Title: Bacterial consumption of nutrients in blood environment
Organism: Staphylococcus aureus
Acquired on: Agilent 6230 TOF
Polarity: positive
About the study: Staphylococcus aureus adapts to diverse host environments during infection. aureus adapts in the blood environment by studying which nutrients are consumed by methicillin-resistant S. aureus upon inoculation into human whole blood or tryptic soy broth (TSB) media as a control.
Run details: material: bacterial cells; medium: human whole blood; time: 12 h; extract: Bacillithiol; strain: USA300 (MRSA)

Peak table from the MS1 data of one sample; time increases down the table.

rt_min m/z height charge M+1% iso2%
12.27 265.100 9.6e3 - - -
12.27 218.073 8.4e3 - - -
12.27 358.990 8.0e3 - - -
12.28 155.530 2.9e4 - - -
12.28 391.077 1.7e4 - - -
12.28 130.079 1.5e4 - - -
12.28 113.041 1.3e4 - - -
12.28 267.107 1.0e4 - - -
12.28 142.116 9.9e3 - - -
12.28 328.293 8.9e3 - - -
12.28 482.279 8.3e3 - - -
12.28 426.222 8.1e3 - - -
12.30 116.055 3.2e4 - - -
12.30 316.029 2.4e4 - - -
12.30 176.552 1.8e4 - - -
12.30 277.103 1.3e4 - - -
12.30 287.087 1.2e4 - - -
12.30 92.993 9.5e3 - - -
12.32 135.560 4.1e4 - - -
12.32 164.038 3.7e4 2 31 -
12.32 167.536 2.5e4 - - -
12.32 176.554 2.1e4 - - -
12.32 241.045 1.9e4 - - -
12.32 216.091 1.7e4 - - -
12.32 171.047 1.5e4 - - -
12.32 92.532 1.5e4 - - -
12.32 196.555 1.1e4 - - -
12.32 185.597 9.0e3 - - -
12.32 301.112 8.1e3 - - -
12.33 135.016 5.0e4 - - -
12.33 205.051 3.1e4 - - -
12.33 317.038 2.9e4 - - -
12.33 130.005 2.2e4 - - -
12.33 211.085 2.1e4 - - -
12.33 249.104 1.5e4 - - -
12.33 177.049 1.5e4 - - -
12.33 281.002 1.1e4 - - -
12.33 219.060 1.0e4 - - -
12.35 193.059 4.9e4 2 35 -
12.35 298.015 4.5e4 - - -
12.35 256.992 3.0e4 - - -
12.35 283.102 2.2e4 - - -
12.35 126.508 1.8e4 - - -
12.35 303.032 1.7e4 - - -
12.35 213.568 1.7e4 - - -
12.35 222.076 1.3e4 - - -
12.35 194.060 1.3e4 - - -
12.35 327.113 9.3e3 - - -
12.35 267.103 9.3e3 - - -
12.35 266.174 9.3e3 - - -
12.35 228.507 8.8e3 - - -
12.35 53.015 8.6e3 - - -
12.35 165.037 8.5e3 - - -
12.35 198.945 7.9e3 - - -
12.37 265.182 4.0e4 - - -
12.37 134.497 2.5e4 - - -
12.37 288.116 1.7e4 - - -
12.37 356.055 1.2e4 - - -
12.37 287.081 1.2e4 - - -
12.37 374.059 9.2e3 - - -
12.37 158.080 9.0e3 - - -
12.37 339.036 8.7e3 - - -
12.37 311.136 8.6e3 - - -
12.37 265.034 8.2e3 - - -
12.37 251.107 8.0e3 - - -
12.38 203.060 4.5e4 - - -
12.38 134.059 3.3e4 - - -
12.38 175.525 3.2e4 - - -
12.38 300.116 2.5e4 - - -
12.38 137.069 2.5e4 - - -
12.38 114.060 2.4e4 - - -
12.38 179.541 2.0e4 - - -
12.38 113.982 1.7e4 - - -
12.38 271.102 1.6e4 - - -
12.38 278.035 1.4e4 - - -
12.38 130.073 1.4e4 - - -
12.38 273.115 1.3e4 - - -
12.38 143.509 1.1e4 - - -
12.38 355.017 1.1e4 - - -
12.38 150.519 8.8e3 - - -
12.38 269.527 8.7e3 - - -
12.40 163.520 4.3e4 - - -
12.40 151.072 4.3e4 2 28 -
12.40 217.046 3.9e4 - - -
12.40 204.546 3.1e4 - - -
12.40 246.071 2.8e4 - - -
12.40 150.070 2.6e4 2 29 -
12.40 189.055 2.3e4 - - -
12.40 159.020 2.2e4 - - -
12.40 112.552 2.0e4 - - -
12.40 237.011 1.6e4 - - -
12.40 296.978 1.6e4 - - -
12.40 249.099 1.5e4 - - -
12.40 266.031 1.3e4 - - -
12.40 208.563 1.2e4 - - -
12.40 190.988 1.1e4 - - -
12.40 255.954 1.1e4 - - -
12.40 172.534 9.9e3 - - -
12.40 375.073 9.3e3 - - -
12.40 444.987 9.0e3 - - -
12.40 340.957 8.0e3 - - -
12.42 221.562 4.1e4 - - -
12.42 115.044 3.9e4 - - -
12.42 289.102 3.7e4 - - -
12.42 317.132 3.3e4 1 20 -
12.42 263.090 3.1e4 - - -
12.42 214.922 2.9e4 - - -
12.42 133.129 2.4e4 - - -
12.42 200.048 1.7e4 - - -
12.42 62.491 1.5e4 - - -
12.42 249.014 1.5e4 - - -
12.42 114.015 1.5e4 - - -
12.42 177.092 1.4e4 - - -
12.42 196.039 1.4e4 - - -
12.42 252.023 1.4e4 - - -
12.42 207.992 1.3e4 - - -
12.42 149.577 1.3e4 - - -
12.42 285.115 1.2e4 - - -
12.42 319.023 1.1e4 - - -
12.42 266.083 1.1e4 - - -
12.42 93.507 1.1e4 - - -
12.42 360.033 1.1e4 - - -
12.42 133.559 9.2e3 - - -
12.42 302.006 8.7e3 - - -
12.42 319.147 8.3e3 - - -
12.42 162.526 8.3e3 - - -
12.42 72.994 8.0e3 - - -
12.43 258.069 4.4e4 - - -
12.43 389.048 2.5e4 - - -
12.43 229.053 1.6e4 - - -
12.43 257.523 1.6e4 - - -
12.43 286.542 1.3e4 - - -
12.43 211.038 1.3e4 - - -
12.43 302.132 1.2e4 - - -
12.43 460.966 1.1e4 - - -
12.43 128.953 9.4e3 - - -
12.43 125.551 9.1e3 - - -
12.43 377.049 8.7e3 - - -
12.43 109.536 8.2e3 - - -
12.45 147.002 2.2e4 - - -
12.45 372.035 2.2e4 - - -
12.45 272.088 2.2e4 - - -
12.45 132.569 1.4e4 - - -
12.45 136.015 1.2e4 - - -
12.45 77.512 9.6e3 - - -
12.45 191.547 8.8e3 - - -
12.45 226.971 8.3e3 - - -
12.47 216.087 1.4e4 - - -
12.47 305.136 9.6e3 - - -
12.48 229.110 1.8e4 - - -
12.48 176.547 1.6e4 - - -
12.48 373.068 1.6e4 - - -
12.48 332.012 1.5e4 - - -
12.48 329.975 1.1e4 - - -
12.48 318.028 9.4e3 - - -
12.48 293.049 8.5e3 - - -
12.50 232.107 2.1e4 - - -
12.50 163.589 1.7e4 - - -
12.50 300.033 1.2e4 - - -
12.50 121.557 1.1e4 - - -
12.52 295.212 1.2e4 - - -
12.53 241.042 1.9e4 - - -
12.53 188.053 1.7e4 - - -
12.53 295.050 1.0e4 - - -
12.53 228.502 8.4e3 - - -
12.55 256.988 2.3e4 - - -
12.55 198.126 1.6e4 - - -
12.55 233.105 1.6e4 - - -
12.55 69.984 1.3e4 - - -
12.55 249.010 1.3e4 - - -
12.55 207.989 1.2e4 - - -
12.55 310.055 1.1e4 - - -
12.55 194.986 8.5e3 - - -
12.57 170.069 1.7e4 - - -
12.57 113.047 1.2e4 - - -
12.57 175.145 1.1e4 - - -
12.57 68.996 9.9e3 - - -
12.58 226.976 8.1e3 - - -
12.60 277.097 1.0e4 - - -
12.60 158.014 8.6e3 - - -
12.62 241.206 1.2e4 - - -
12.63 249.096 1.2e4 - - -
12.65 130.076 1.3e4 - - -
12.67 270.108 8.3e3 - - -
12.68 161.131 3.3e4 - - -
12.68 252.019 1.5e4 - - -
12.68 446.265 1.3e4 - - -
12.68 159.010 1.3e4 - - -
12.68 142.086 8.7e3 - - -
12.68 152.950 8.1e3 - - -
12.72 333.031 2.0e4 - - -
12.72 157.169 1.4e4 - - -
12.72 182.990 1.0e4 - - -
12.73 113.097 4.3e4 - - -
12.73 95.057 4.0e4 - - -
12.73 233.973 1.1e4 - - -
12.73 318.020 9.0e3 - - -
12.75 89.105 3.6e4 - - -
12.75 141.098 3.1e4 - - -
12.75 322.186 1.3e4 - - -
